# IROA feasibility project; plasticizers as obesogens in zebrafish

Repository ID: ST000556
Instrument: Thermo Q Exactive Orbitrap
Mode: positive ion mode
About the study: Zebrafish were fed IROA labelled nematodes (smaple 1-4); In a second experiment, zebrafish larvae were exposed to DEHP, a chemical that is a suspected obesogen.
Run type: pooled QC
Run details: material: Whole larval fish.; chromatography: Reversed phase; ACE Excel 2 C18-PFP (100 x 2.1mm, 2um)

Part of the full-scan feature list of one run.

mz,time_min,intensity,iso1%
296.090,10.88,1.0e5,-
127.123,10.88,5.8e4,-
310.639,10.88,5.3e4,-
523.231,10.88,4.9e4,17
760.393,10.88,4.9e4,25
754.372,10.88,4.7e4,43
70.065,10.88,4.7e4,-
263.196,10.88,4.6e4,-
149.064,10.88,4.1e4,-
111.541,10.89,2.1e5,-
529.247,10.89,2.0e5,29
255.065,10.89,1.9e5,11
147.570,10.89,1.8e5,-
157.555,10.89,1.7e5,-
193.584,10.89,1.5e5,15
187.126,10.89,6.9e4,-
133.099,10.89,5.8e4,-
782.377,10.89,5.4e4,-
139.079,10.89,5.3e4,-
732.393,10.89,4.9e4,-
329.137,10.89,4.8e4,-
282.608,10.89,4.7e4,-
243.609,10.89,4.6e4,-
124.554,10.89,4.5e4,-
149.051,10.89,3.6e4,-
148.549,10.89,3.0e5,-
136.062,10.89,2.9e5,-
198.074,10.89,6.9e4,-
118.566,10.89,5.3e4,-
98.097,10.89,4.7e4,-
115.549,10.89,3.6e4,-
273.075,10.89,3.3e4,-
106.539,10.89,3.3e4,-
776.359,10.89,3.3e4,-
134.540,10.89,7.4e4,-
167.142,10.89,3.2e4,-
90.507,10.90,5.6e4,-
89.507,10.91,1.4e5,-
467.093,10.91,8.3e4,25
83.517,10.91,5.9e4,-
